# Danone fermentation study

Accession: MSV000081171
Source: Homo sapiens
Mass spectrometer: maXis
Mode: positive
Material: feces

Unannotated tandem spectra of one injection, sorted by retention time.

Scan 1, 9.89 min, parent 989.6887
mz_array = [87.0429, 505.3473, 737.5043, 854.6377, 911.6371, 960.6357, 986.1965, 986.6916, 986.7446, 986.9409, 987.2234, 987.7097, 987.7770, 989.6857]
intensity_array = [3, 3, 4, 3, 3, 5, 4, 8, 3, 2, 13, 15, 3, 100]

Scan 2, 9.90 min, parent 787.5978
mz_array = [87.0446, 124.0901, 187.0375, 623.5523, 624.5564, 783.5386, 783.8760, 784.2082, 784.5436, 784.8704, 785.2107, 785.5209, 786.0320, 787.6058]
intensity_array = [8, 9, 35, 9, 8, 77, 91, 100, 49, 17, 13, 35, 26, 49]

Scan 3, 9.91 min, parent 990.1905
mz_array = [175.1317, 233.1780, 505.3307, 679.4571, 737.5012, 796.5428, 853.5840, 961.1529, 986.1879, 987.2186, 987.7242, 988.2130, 988.6699, 990.1896]
intensity_array = [3, 3, 3, 5, 4, 4, 3, 4, 4, 10, 13, 6, 31, 100]

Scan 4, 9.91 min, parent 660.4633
mz_array = [99.0761, 117.0908, 157.1231, 186.1248, 286.8574, 311.2958, 313.1924, 331.2395, 380.3318, 563.3718, 657.4381, 657.7703, 658.0975, 658.4478]
intensity_array = [23, 46, 21, 27, 30, 67, 20, 21, 38, 20, 66, 100, 54, 33]

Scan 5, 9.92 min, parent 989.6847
mz_array = [87.0419, 337.1024, 447.2957, 621.4152, 795.5225, 854.5901, 960.6582, 986.1650, 986.2545, 986.6900, 987.2065, 987.6314, 987.7142, 989.6864]
intensity_array = [3, 2, 2, 3, 2, 2, 2, 4, 2, 5, 14, 2, 22, 100]

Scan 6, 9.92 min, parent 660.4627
mz_array = [117.0909, 247.8305, 267.1768, 311.2929, 342.2153, 380.3322, 389.2536, 409.2736, 447.2959, 642.1067, 657.4316, 657.7657, 658.1031, 658.4374]
intensity_array = [45, 29, 32, 24, 25, 23, 25, 22, 49, 25, 100, 75, 64, 58]

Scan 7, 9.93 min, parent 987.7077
mz_array = [87.0439, 157.1227, 175.1386, 389.2515, 447.2946, 621.4180, 679.4668, 793.5204, 796.5499, 912.6409, 983.7430, 985.7007, 986.2039, 987.7128]
intensity_array = [17, 20, 23, 25, 21, 17, 23, 16, 24, 18, 19, 22, 29, 100]

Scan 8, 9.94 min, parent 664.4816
mz_array = [81.0302, 99.0795, 115.0759, 117.0900, 175.1362, 215.1452, 244.1647, 267.1743, 313.2011, 438.2922, 447.2964, 505.3347, 621.4163, 662.5848]
intensity_array = [38, 63, 39, 100, 42, 45, 49, 40, 42, 43, 70, 41, 61, 39]

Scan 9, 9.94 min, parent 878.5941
mz_array = [157.1216, 715.5831, 819.0499, 855.5830, 856.0822, 856.5821, 874.5832, 874.6616, 875.0221, 875.6178, 875.7156, 876.1253, 876.6392, 878.6016]
intensity_array = [12, 10, 12, 18, 24, 15, 11, 12, 11, 13, 21, 28, 30, 100]

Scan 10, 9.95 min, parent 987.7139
mz_array = [87.0446, 117.0907, 389.2547, 505.3355, 563.3797, 679.4567, 737.4954, 738.5054, 795.5464, 853.5814, 911.6156, 985.2194, 986.1907, 987.7142]
intensity_array = [15, 29, 12, 19, 18, 18, 18, 12, 20, 13, 17, 13, 19, 100]

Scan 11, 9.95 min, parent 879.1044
mz_array = [99.0809, 157.1216, 508.3064, 563.3701, 855.5953, 856.6000, 860.5870, 875.9335, 876.1260, 876.6225, 876.6849, 877.1218, 877.3832, 879.0961]
intensity_array = [9, 14, 5, 6, 5, 7, 6, 7, 18, 28, 6, 9, 5, 100]

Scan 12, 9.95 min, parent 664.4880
mz_array = [81.0310, 99.0799, 117.0903, 175.1317, 215.1450, 305.8807, 325.2184, 389.2487, 447.2929, 496.3269, 505.3368, 563.3764, 621.4159, 662.5853]
intensity_array = [86, 86, 100, 57, 60, 47, 52, 91, 73, 60, 85, 64, 60, 78]

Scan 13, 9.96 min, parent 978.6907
mz_array = [87.0422, 117.0898, 175.1338, 233.1733, 244.1673, 273.1889, 331.2342, 505.3398, 679.4744, 795.5452, 974.6643, 975.1629, 975.6686, 976.1805]
intensity_array = [23, 34, 26, 22, 24, 32, 31, 30, 23, 28, 82, 100, 64, 30]

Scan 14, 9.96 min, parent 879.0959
mz_array = [157.1187, 177.1137, 599.4625, 827.0671, 856.0968, 860.5798, 875.6657, 876.0314, 876.1180, 876.6190, 876.7026, 876.9721, 877.1179, 879.0946]
intensity_array = [5, 4, 6, 5, 6, 5, 7, 5, 31, 34, 14, 5, 17, 100]

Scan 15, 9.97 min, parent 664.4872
mz_array = [81.0307, 87.0455, 99.0800, 117.0928, 233.1751, 244.1707, 267.1764, 389.2522, 438.2843, 447.2952, 467.3082, 505.3310, 525.3571, 621.4203]
intensity_array = [83, 75, 81, 84, 67, 64, 68, 63, 80, 100, 53, 63, 60, 80]

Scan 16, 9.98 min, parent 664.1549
mz_array = [99.0808, 117.0903, 175.1312, 215.1438, 247.8323, 267.1789, 305.8729, 409.2656, 438.2899, 438.7919, 447.2973, 467.3125, 505.3347, 563.3768]
intensity_array = [47, 77, 70, 59, 100, 69, 50, 64, 48, 54, 93, 49, 64, 54]

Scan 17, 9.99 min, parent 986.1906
mz_array = [87.0446, 117.0904, 313.1986, 447.2949, 505.3349, 563.3740, 621.4194, 679.4683, 680.4658, 737.5043, 795.5494, 853.5873, 965.6713, 986.1904]
intensity_array = [100, 41, 40, 53, 50, 54, 59, 84, 41, 80, 64, 51, 40, 95]

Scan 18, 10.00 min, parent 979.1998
mz_array = [87.0428, 117.0912, 175.1339, 233.1760, 244.1660, 273.1869, 505.3363, 621.4193, 679.4647, 737.4995, 974.6697, 975.1727, 975.6741, 976.1700]
intensity_array = [100, 68, 48, 39, 42, 49, 34, 49, 58, 58, 63, 84, 71, 34]

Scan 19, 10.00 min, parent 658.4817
mz_array = [117.0915, 233.1722, 244.1645, 247.8298, 248.1614, 273.1859, 305.8715, 380.2376, 389.2592, 409.2682, 438.2856, 447.2906, 467.3091, 505.3404]
intensity_array = [71, 62, 75, 100, 62, 61, 76, 74, 67, 59, 61, 76, 87, 85]

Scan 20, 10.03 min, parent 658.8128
mz_array = [117.0896, 157.1041, 175.1348, 186.1261, 215.1467, 244.1684, 247.8305, 248.1648, 409.2630, 438.2891, 438.7952, 447.2985, 496.3303, 621.4186]
intensity_array = [54, 74, 55, 64, 51, 42, 79, 45, 100, 86, 62, 76, 46, 44]

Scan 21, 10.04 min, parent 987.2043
mz_array = [87.0436, 99.0805, 505.3284, 563.3768, 621.4149, 679.4619, 737.5099, 795.5438, 853.5854, 911.6238, 966.1625, 983.7195, 984.7291, 987.2079]
intensity_array = [20, 7, 8, 8, 13, 9, 8, 14, 10, 12, 18, 7, 7, 100]

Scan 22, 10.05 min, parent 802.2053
mz_array = [87.0429, 99.0821, 157.1237, 366.1431, 409.2689, 549.4378, 667.7848, 783.5358, 798.8832, 799.2385, 799.5306, 799.5838, 800.5571, 802.2002]
intensity_array = [36, 10, 12, 12, 11, 13, 11, 23, 15, 11, 20, 27, 56, 100]

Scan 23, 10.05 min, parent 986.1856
mz_array = [87.0437, 117.0907, 447.2908, 621.4163, 679.4559, 738.5023, 795.5447, 853.5814, 965.6491, 966.1539, 966.6613, 983.7150, 984.2154, 986.1746]
intensity_array = [32, 18, 14, 26, 28, 19, 19, 25, 19, 26, 16, 23, 15, 100]

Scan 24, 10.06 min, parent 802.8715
mz_array = [87.0439, 117.0905, 229.1436, 353.8983, 765.4988, 783.5364, 783.8635, 799.2339, 799.5123, 799.5750, 800.5538, 800.8810, 801.2240, 802.8749]
intensity_array = [25, 18, 8, 14, 9, 9, 12, 9, 11, 14, 32, 38, 44, 100]

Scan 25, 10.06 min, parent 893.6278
mz_array = [425.0610, 438.2766, 582.4074, 615.4707, 721.5928, 726.6566, 739.7683, 841.5482, 841.5859, 889.6851, 889.7106, 891.1419, 891.6490, 893.6198]
intensity_array = [5, 6, 7, 8, 6, 5, 5, 6, 7, 6, 6, 22, 21, 100]

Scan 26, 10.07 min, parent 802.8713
mz_array = [87.0435, 175.1306, 200.1176, 229.1386, 784.2039, 799.2244, 799.5349, 799.5825, 799.9236, 800.4732, 800.5529, 800.8853, 801.2234, 802.8670]
intensity_array = [21, 12, 13, 12, 11, 11, 11, 16, 11, 11, 45, 84, 47, 100]

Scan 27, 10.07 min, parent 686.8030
mz_array = [99.0789, 117.0897, 233.1716, 313.2081, 338.1049, 643.4406, 667.4607, 667.6363, 667.7847, 668.1167, 668.4619, 683.4415, 684.4699, 685.1454]
intensity_array = [25, 32, 21, 20, 20, 18, 100, 22, 70, 48, 41, 23, 37, 33]

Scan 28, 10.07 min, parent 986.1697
mz_array = [87.0427, 563.3774, 621.4113, 679.4533, 737.5012, 738.5041, 795.5474, 796.5447, 853.5947, 854.5801, 911.6188, 965.6582, 966.1487, 986.1785]
intensity_array = [42, 27, 22, 40, 37, 26, 49, 23, 31, 20, 29, 42, 28, 100]

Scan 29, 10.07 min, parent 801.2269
mz_array = [87.0440, 203.1270, 229.1423, 233.1689, 461.3091, 487.2963, 603.9141, 787.1957, 797.5641, 798.6121, 798.9216, 799.2709, 799.5657, 801.2179]
intensity_array = [74, 27, 56, 28, 28, 42, 28, 28, 29, 29, 28, 28, 66, 100]

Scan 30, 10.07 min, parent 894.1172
mz_array = [87.0457, 157.1237, 233.1846, 387.2306, 721.6738, 841.8884, 859.0892, 881.3288, 890.6459, 891.1174, 891.6542, 891.7183, 892.1486, 894.1233]
intensity_array = [10, 10, 7, 8, 6, 7, 6, 6, 8, 12, 18, 7, 16, 100]

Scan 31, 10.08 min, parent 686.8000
mz_array = [115.0749, 117.0896, 190.8995, 206.1388, 305.8662, 447.2948, 667.4554, 667.6104, 667.7950, 668.1197, 668.4614, 684.4547, 684.8014, 686.7990]
intensity_array = [10, 9, 8, 9, 11, 11, 28, 8, 22, 20, 8, 17, 8, 100]

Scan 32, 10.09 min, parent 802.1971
mz_array = [87.0437, 229.1396, 258.1683, 547.4205, 783.5355, 798.5944, 799.4406, 799.4987, 799.5460, 799.5974, 799.6746, 800.5532, 800.6400, 802.2045]
intensity_array = [17, 12, 9, 9, 8, 9, 8, 11, 12, 13, 10, 43, 11, 100]

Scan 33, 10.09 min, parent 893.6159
mz_array = [117.0912, 175.1324, 206.1469, 365.1325, 496.3397, 565.4136, 862.2454, 872.5840, 889.6905, 890.6984, 891.1520, 891.5717, 891.6511, 893.6169]
intensity_array = [11, 11, 7, 9, 7, 7, 8, 9, 6, 9, 29, 9, 33, 100]

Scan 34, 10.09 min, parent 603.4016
mz_array = [101.0697, 157.1239, 193.1959, 226.9568, 233.0629, 293.7000, 366.1553, 437.9629, 518.0193, 581.1006, 596.7834, 601.4438, 601.5592, 603.4069]
intensity_array = [8, 8, 5, 5, 5, 7, 7, 5, 5, 7, 11, 10, 11, 100]

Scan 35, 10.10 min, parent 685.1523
mz_array = [87.0436, 117.0911, 267.1643, 280.2104, 305.1971, 313.1711, 325.9058, 331.2379, 345.2485, 408.2592, 445.2832, 487.3378, 677.4378, 685.1558]
intensity_array = [47, 56, 48, 35, 35, 35, 40, 43, 52, 40, 57, 40, 40, 100]

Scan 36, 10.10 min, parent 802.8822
mz_array = [81.0343, 87.0456, 438.2939, 443.2865, 777.0257, 799.4823, 799.6080, 800.3612, 800.4846, 800.5526, 800.8804, 801.1844, 801.2616, 802.8746]
intensity_array = [11, 11, 8, 8, 8, 10, 12, 7, 9, 27, 26, 9, 9, 100]

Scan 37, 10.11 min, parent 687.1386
mz_array = [87.0427, 117.0910, 244.1651, 667.4508, 667.7899, 668.1323, 668.4606, 679.4700, 684.4742, 684.8138, 685.1461, 685.3790, 685.4448, 687.1403]
intensity_array = [6, 8, 6, 14, 10, 10, 8, 8, 11, 10, 9, 6, 39, 100]

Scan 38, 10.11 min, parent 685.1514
mz_array = [81.0309, 115.0752, 117.0902, 175.1318, 247.8298, 273.1847, 274.1960, 363.9270, 505.3369, 621.4125, 667.4650, 667.7872, 668.1365, 683.5379]
intensity_array = [100, 88, 96, 54, 92, 46, 47, 63, 53, 50, 99, 51, 60, 62]

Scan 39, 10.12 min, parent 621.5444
mz_array = [183.0590, 299.1433, 309.1686, 337.1054, 338.1051, 515.3196, 573.3667, 574.3704, 579.4673, 618.3936, 618.9150, 619.3692, 619.4422, 621.5396]
intensity_array = [5, 6, 6, 8, 5, 6, 10, 6, 6, 10, 9, 99, 19, 100]

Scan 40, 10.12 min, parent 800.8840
mz_array = [80.9462, 87.0440, 99.0814, 117.0910, 200.1208, 203.1283, 258.1634, 783.8798, 787.5568, 797.0499, 797.5643, 798.5615, 799.2369, 800.8806]
intensity_array = [32, 73, 59, 29, 29, 37, 28, 28, 29, 50, 41, 31, 92, 100]

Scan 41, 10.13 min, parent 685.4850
mz_array = [81.0326, 87.0441, 99.0813, 117.0920, 157.1219, 186.1253, 233.1724, 244.1733, 267.1745, 305.8726, 344.8940, 447.2956, 667.8036, 668.1208]
intensity_array = [71, 53, 53, 96, 53, 72, 63, 53, 56, 100, 62, 81, 86, 50]

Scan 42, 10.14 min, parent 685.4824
mz_array = [81.0301, 87.0450, 175.1387, 233.1839, 244.1677, 247.8280, 267.1747, 438.2849, 505.3344, 563.3849, 621.4185, 668.4821, 679.4568, 680.1461]
intensity_array = [85, 68, 62, 63, 53, 81, 63, 72, 100, 70, 53, 49, 55, 48]

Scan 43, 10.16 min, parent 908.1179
mz_array = [81.0346, 157.1249, 337.1011, 649.4788, 806.5651, 863.5647, 884.5997, 885.1161, 904.4362, 905.1381, 905.6555, 905.7117, 906.1306, 908.1165]
intensity_array = [6, 8, 10, 5, 5, 6, 9, 8, 6, 24, 27, 13, 8, 100]

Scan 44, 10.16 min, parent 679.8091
mz_array = [117.0889, 244.1676, 267.1775, 313.1943, 337.1039, 338.1109, 365.1352, 366.1396, 496.3250, 631.3868, 676.7835, 677.1219, 677.4079, 677.7868]
intensity_array = [10, 6, 6, 4, 51, 17, 100, 28, 4, 5, 18, 19, 28, 6]

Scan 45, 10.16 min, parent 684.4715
mz_array = [81.0298, 87.0430, 99.0814, 117.0916, 157.1237, 233.1732, 325.2198, 380.2541, 447.2939, 487.3257, 496.3291, 621.4218, 679.4681, 684.4781]
intensity_array = [100, 85, 61, 87, 92, 74, 70, 49, 62, 54, 63, 65, 54, 78]

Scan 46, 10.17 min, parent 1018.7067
mz_array = [87.0440, 175.1361, 563.3773, 621.4216, 737.5008, 994.6736, 995.1767, 995.6833, 1015.2103, 1015.7125, 1016.2220, 1016.5458, 1016.7325, 1018.7038]
intensity_array = [7, 3, 4, 3, 3, 3, 5, 4, 6, 9, 13, 3, 13, 100]

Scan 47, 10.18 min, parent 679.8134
mz_array = [81.0307, 87.0433, 117.0922, 337.1041, 338.1094, 365.1371, 366.1377, 408.2444, 505.3335, 583.3880, 676.7833, 677.1249, 677.4100, 677.8063]
intensity_array = [6, 5, 5, 48, 7, 100, 22, 4, 4, 5, 9, 17, 21, 5]

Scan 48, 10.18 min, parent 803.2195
mz_array = [87.0434, 175.1295, 244.1671, 290.7337, 354.9120, 533.3326, 799.6119, 799.9398, 800.4775, 800.5438, 800.8840, 801.2075, 801.5549, 803.2136]
intensity_array = [27, 15, 13, 11, 10, 11, 11, 10, 12, 52, 33, 28, 40, 100]

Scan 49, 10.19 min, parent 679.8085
mz_array = [87.0432, 115.0754, 175.1302, 337.1042, 338.1121, 365.1370, 366.1418, 409.2687, 447.2888, 467.3006, 505.3355, 676.7886, 677.1187, 677.4163]
intensity_array = [14, 7, 7, 46, 11, 100, 20, 7, 7, 7, 9, 19, 17, 22]

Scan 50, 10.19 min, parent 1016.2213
mz_array = [87.0435, 117.0902, 313.1994, 505.3392, 563.3802, 737.5035, 738.5102, 796.5519, 803.2186, 854.5901, 995.1879, 995.6805, 1012.7261, 1013.7612]
intensity_array = [100, 52, 46, 45, 50, 38, 40, 43, 38, 44, 51, 98, 55, 55]

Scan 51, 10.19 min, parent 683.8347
mz_array = [87.0446, 117.0906, 175.1324, 244.1648, 267.1785, 365.1341, 366.1386, 389.2530, 409.2661, 438.2857, 447.2930, 505.3314, 679.4613, 680.4685]
intensity_array = [45, 55, 41, 43, 42, 100, 68, 49, 61, 45, 52, 61, 84, 47]

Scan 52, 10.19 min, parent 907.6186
mz_array = [87.0431, 157.1214, 345.1993, 884.6239, 903.1235, 903.6806, 904.1262, 904.6711, 904.7305, 905.1465, 905.3033, 905.6284, 905.7742, 907.6149]
intensity_array = [9, 10, 5, 11, 12, 10, 8, 6, 6, 15, 6, 23, 9, 100]

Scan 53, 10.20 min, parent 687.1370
mz_array = [81.0309, 117.0904, 175.1325, 267.1762, 505.3406, 563.3760, 621.4189, 679.4700, 684.4750, 684.8062, 685.1484, 685.4378, 685.4811, 687.1376]
intensity_array = [4, 5, 4, 4, 3, 3, 3, 4, 3, 3, 5, 7, 8, 100]

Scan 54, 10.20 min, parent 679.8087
mz_array = [81.0312, 157.1220, 233.1773, 337.1045, 338.1089, 365.1360, 366.1380, 447.2913, 496.3379, 621.4204, 676.7903, 677.1177, 677.4099, 677.7787]
intensity_array = [5, 6, 8, 52, 18, 100, 30, 12, 8, 7, 12, 13, 38, 7]

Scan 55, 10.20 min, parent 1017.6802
mz_array = [87.0429, 447.3074, 621.4191, 679.4500, 795.5352, 796.5460, 853.5939, 988.6605, 994.6815, 995.1917, 995.7022, 1015.2058, 1015.7053, 1017.6866]
intensity_array = [8, 4, 4, 5, 8, 6, 6, 4, 7, 11, 5, 14, 23, 100]

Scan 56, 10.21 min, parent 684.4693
mz_array = [87.0438, 117.0908, 215.1472, 233.1740, 244.1639, 247.8301, 267.1835, 302.2046, 305.8727, 363.9269, 447.2897, 554.3762, 621.4220, 679.4659]
intensity_array = [62, 100, 58, 56, 57, 47, 50, 50, 59, 51, 52, 68, 59, 82]

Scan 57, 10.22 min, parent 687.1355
mz_array = [81.0311, 117.0909, 186.1234, 247.8303, 267.1798, 496.3273, 505.3353, 679.4611, 684.4649, 684.8040, 685.1429, 685.4392, 685.4821, 687.1360]
intensity_array = [2, 4, 3, 2, 3, 2, 3, 3, 4, 4, 6, 6, 7, 100]

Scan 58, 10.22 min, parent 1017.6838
mz_array = [87.0443, 117.0899, 175.1310, 447.2986, 621.4142, 795.5344, 853.5846, 994.6857, 995.1672, 995.6707, 1014.2441, 1015.2070, 1015.7143, 1017.6796]
intensity_array = [9, 4, 5, 4, 4, 6, 6, 9, 4, 5, 4, 25, 28, 100]

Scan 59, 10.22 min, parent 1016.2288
mz_array = [87.0431, 175.1343, 203.1294, 505.3333, 621.4119, 679.4551, 737.5086, 738.4938, 795.5360, 853.5854, 994.6807, 995.1879, 1013.7487, 1016.2221]
intensity_array = [52, 41, 23, 26, 19, 34, 32, 23, 24, 19, 23, 40, 25, 100]

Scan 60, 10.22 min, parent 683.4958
mz_array = [87.0430, 117.0910, 175.1341, 273.1837, 337.1043, 365.1367, 366.1378, 389.2502, 409.2651, 447.2962, 505.3391, 621.4224, 679.4722, 680.4731]
intensity_array = [76, 97, 69, 52, 53, 92, 64, 73, 66, 100, 69, 86, 88, 60]

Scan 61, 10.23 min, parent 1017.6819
mz_array = [87.0434, 505.3453, 679.4645, 737.5056, 853.5858, 969.6744, 994.6813, 995.1851, 995.6815, 1013.7325, 1014.2391, 1015.2078, 1015.6996, 1017.6794]
intensity_array = [7, 4, 5, 6, 4, 5, 5, 10, 4, 4, 4, 24, 21, 100]

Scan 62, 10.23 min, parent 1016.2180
mz_array = [87.0426, 117.0930, 200.1244, 447.2914, 505.3364, 679.4592, 680.4583, 737.4996, 795.5493, 994.6749, 995.1786, 1012.7129, 1013.7407, 1016.2248]
intensity_array = [18, 29, 14, 17, 18, 15, 17, 14, 20, 30, 30, 15, 24, 100]

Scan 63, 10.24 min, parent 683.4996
mz_array = [87.0433, 99.0796, 117.0900, 175.1327, 247.8324, 273.1891, 305.8725, 365.1346, 366.1378, 380.2506, 409.2667, 447.2972, 467.3121, 679.4584]
intensity_array = [68, 72, 70, 78, 91, 82, 73, 66, 100, 62, 71, 72, 70, 63]

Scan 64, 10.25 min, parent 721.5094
mz_array = [337.1061, 440.2041, 495.2662, 496.2796, 551.3307, 607.3855, 608.3886, 663.4497, 664.4683, 685.4391, 686.4431, 719.5004, 721.5108]
intensity_array = [4, 3, 8, 3, 7, 8, 5, 18, 4, 100, 12, 4, 30]

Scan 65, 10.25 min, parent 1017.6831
mz_array = [87.0441, 117.0892, 679.4659, 795.5386, 853.5828, 911.6243, 994.6902, 995.1813, 995.6804, 1013.7466, 1014.2346, 1015.2069, 1015.7126, 1017.6823]
intensity_array = [10, 9, 5, 6, 6, 7, 6, 10, 6, 5, 5, 26, 27, 100]

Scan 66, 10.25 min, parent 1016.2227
mz_array = [81.0298, 87.0432, 157.1186, 175.1344, 505.3320, 621.4186, 679.4617, 737.5046, 795.5416, 911.6344, 994.6766, 995.1816, 995.6777, 1016.2327]
intensity_array = [16, 37, 12, 14, 11, 14, 16, 20, 20, 12, 14, 20, 13, 100]

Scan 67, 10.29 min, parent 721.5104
mz_array = [383.1383, 439.2113, 440.2050, 495.2645, 551.3333, 552.3354, 607.3952, 663.4572, 664.4635, 685.4389, 686.4395, 721.5106]
intensity_array = [3, 5, 3, 10, 7, 5, 5, 12, 4, 100, 12, 17]

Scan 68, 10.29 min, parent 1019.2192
mz_array = [447.2915, 621.4221, 679.4628, 737.5091, 795.5469, 796.5574, 994.6841, 1015.2015, 1015.7145, 1016.2302, 1016.7383, 1017.2367, 1017.6896, 1019.2133]
intensity_array = [2, 3, 3, 2, 3, 2, 2, 3, 7, 11, 12, 10, 26, 100]

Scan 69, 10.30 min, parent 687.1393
mz_array = [117.0908, 267.1795, 679.4750, 685.1516, 685.4377, 687.1398]
intensity_array = [3, 3, 4, 5, 95, 100]

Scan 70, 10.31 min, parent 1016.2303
mz_array = [87.0441, 117.0906, 175.1333, 447.2982, 505.3321, 563.3844, 621.4112, 679.4583, 737.5013, 795.5543, 853.5986, 911.6341, 994.6828, 1016.2317]
intensity_array = [20, 18, 13, 19, 22, 25, 18, 25, 18, 27, 25, 13, 16, 100]

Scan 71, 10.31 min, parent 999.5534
mz_array = [337.1064, 338.1073, 339.1075, 685.4402, 686.4349]
intensity_array = [100, 21, 4, 21, 7]

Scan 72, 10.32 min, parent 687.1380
mz_array = [99.0802, 186.1247, 233.1755, 247.8316, 305.8758, 325.2218, 363.9170, 447.2942, 467.3122, 621.4190, 679.4622, 685.1551, 685.4369, 687.1392]
intensity_array = [2, 2, 3, 2, 2, 3, 2, 3, 2, 2, 4, 5, 60, 100]

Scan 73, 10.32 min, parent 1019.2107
mz_array = [87.0442, 175.1330, 447.2882, 621.4177, 679.4633, 737.4988, 795.5466, 853.5887, 1015.7205, 1016.2312, 1016.7363, 1017.2363, 1017.6849, 1019.2114]
intensity_array = [2, 2, 2, 2, 3, 2, 2, 2, 2, 9, 13, 8, 15, 100]

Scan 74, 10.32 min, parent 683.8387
mz_array = [117.0896, 175.1349, 244.1692, 389.2518, 409.2669, 438.2881, 447.2908, 467.3081, 495.2691, 496.3311, 505.3310, 621.4192, 663.4534, 679.4633]
intensity_array = [72, 52, 58, 78, 90, 68, 100, 94, 57, 61, 88, 88, 59, 93]

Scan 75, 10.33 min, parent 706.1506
mz_array = [81.0278, 175.1346, 215.1488, 243.1044, 337.1031, 365.1378, 366.1377, 686.7999, 687.1345, 687.4717, 687.8068, 704.1592, 704.4893, 706.1478]
intensity_array = [8, 8, 9, 9, 12, 100, 47, 74, 58, 36, 10, 11, 19, 75]

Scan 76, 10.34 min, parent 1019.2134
mz_array = [117.0896, 505.3293, 563.3795, 679.4596, 737.5038, 853.5891, 911.6202, 1015.2153, 1015.7095, 1016.2294, 1016.7323, 1017.2335, 1017.6871, 1019.2107]
intensity_array = [2, 2, 1, 2, 3, 2, 2, 1, 2, 11, 11, 6, 13, 100]

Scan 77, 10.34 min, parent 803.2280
mz_array = [87.0451, 117.0910, 175.1306, 226.9508, 447.2892, 621.4333, 785.4493, 795.5445, 799.5880, 800.5551, 800.8885, 801.2365, 801.5751, 803.2224]
intensity_array = [5, 6, 5, 6, 6, 5, 6, 7, 6, 7, 14, 9, 20, 100]

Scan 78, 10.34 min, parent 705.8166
mz_array = [117.0917, 186.1253, 337.1039, 365.1376, 366.1404, 677.4561, 686.8036, 687.1354, 687.4669, 687.8143, 702.4064, 703.5328, 704.1479, 705.8175]
intensity_array = [10, 7, 7, 100, 14, 7, 36, 39, 25, 7, 8, 7, 11, 41]

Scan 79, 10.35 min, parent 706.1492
mz_array = [81.0328, 201.0173, 247.8371, 325.2223, 365.1385, 366.1352, 686.8014, 687.1402, 687.4603, 687.8024, 703.8023, 704.1548, 704.4877, 706.1481]
intensity_array = [5, 6, 8, 7, 100, 27, 42, 25, 13, 14, 9, 15, 16, 75]

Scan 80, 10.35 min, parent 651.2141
mz_array = [337.0291, 337.1062, 338.1098, 339.1121, 647.4369, 647.7671, 648.1129, 648.4377, 648.7796, 649.4187]
intensity_array = [3, 100, 37, 5, 8, 6, 6, 11, 8, 4]

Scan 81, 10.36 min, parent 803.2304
mz_array = [87.0434, 117.0908, 186.1239, 337.1042, 547.4102, 737.5093, 787.5444, 799.6182, 800.5546, 800.8727, 801.2278, 801.5690, 801.6597, 803.2244]
intensity_array = [7, 6, 4, 5, 4, 4, 4, 5, 9, 7, 14, 14, 6, 100]

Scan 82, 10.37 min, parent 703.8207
mz_array = [87.0441, 99.0789, 157.1003, 175.1348, 365.1354, 366.1434, 383.2602, 686.8033, 699.5037, 700.4633, 701.4694, 701.5272, 701.5607, 703.8252]
intensity_array = [18, 19, 13, 15, 100, 14, 13, 22, 12, 18, 16, 14, 14, 37]

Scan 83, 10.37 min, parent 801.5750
mz_array = [87.0441, 117.0909, 247.8271, 487.2843, 496.3316, 649.4257, 679.5009, 737.5193, 795.5363, 796.5473, 798.6317, 799.6183, 800.0466, 801.5865]
intensity_array = [76, 58, 55, 45, 71, 45, 44, 53, 69, 43, 43, 62, 50, 100]

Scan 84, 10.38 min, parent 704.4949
mz_array = [81.0314, 87.0442, 99.0764, 175.1307, 215.1451, 325.2192, 365.1355, 366.1309, 438.7971, 679.4612, 686.8091, 687.1434, 700.4819, 704.4977]
intensity_array = [30, 26, 12, 16, 12, 16, 100, 35, 13, 13, 21, 26, 19, 47]

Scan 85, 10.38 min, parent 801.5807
mz_array = [81.0311, 87.0415, 117.0903, 331.2029, 337.0991, 342.2407, 402.9334, 501.5304, 687.1287, 727.5033, 796.5604, 797.6022, 797.8563, 799.9258]
intensity_array = [70, 78, 67, 60, 73, 57, 55, 55, 57, 61, 93, 65, 61, 100]

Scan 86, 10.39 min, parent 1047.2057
mz_array = [87.0443, 370.2340, 534.3185, 952.7000, 1019.1060, 1019.2059, 1019.6891, 1024.6772, 1041.2784, 1044.2092, 1044.2681, 1044.7375, 1045.2366, 1047.2039]
intensity_array = [17, 5, 6, 6, 7, 13, 6, 6, 5, 13, 6, 21, 8, 100]

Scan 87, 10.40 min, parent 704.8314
mz_array = [87.0457, 117.0905, 233.1720, 325.2202, 365.1348, 366.1396, 539.3642, 621.4236, 677.4359, 679.4709, 686.8010, 687.1241, 702.4881, 704.8346]
intensity_array = [21, 10, 8, 11, 100, 24, 8, 10, 8, 13, 38, 8, 8, 14]

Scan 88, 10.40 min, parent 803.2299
mz_array = [81.0298, 87.0452, 99.0797, 157.1236, 233.1709, 438.2911, 525.3489, 796.2303, 799.5367, 800.5472, 800.8967, 801.2344, 801.5714, 803.2260]
intensity_array = [7, 9, 7, 6, 9, 7, 9, 7, 6, 10, 8, 29, 28, 100]

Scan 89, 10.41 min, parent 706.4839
mz_array = [87.0445, 117.0898, 175.1355, 200.1233, 337.1079, 365.1349, 366.1411, 686.8016, 687.1341, 703.8280, 704.1530, 704.4920, 704.8340, 706.4848]
intensity_array = [6, 5, 6, 9, 5, 41, 8, 9, 7, 13, 19, 18, 11, 100]

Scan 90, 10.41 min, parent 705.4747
mz_array = [81.0296, 87.0438, 117.0901, 267.1776, 365.1348, 366.1454, 445.2692, 467.3083, 679.4584, 686.8000, 687.1406, 687.4814, 703.8242, 705.4730]
intensity_array = [7, 12, 13, 8, 65, 7, 6, 9, 8, 10, 9, 8, 13, 100]

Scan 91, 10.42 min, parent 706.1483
mz_array = [81.0317, 87.0443, 117.0921, 186.1238, 365.1351, 366.1385, 467.3066, 505.3364, 679.4565, 686.7997, 703.8136, 704.1509, 704.4952, 706.1472]
intensity_array = [10, 14, 6, 5, 28, 10, 6, 5, 7, 8, 7, 11, 13, 100]
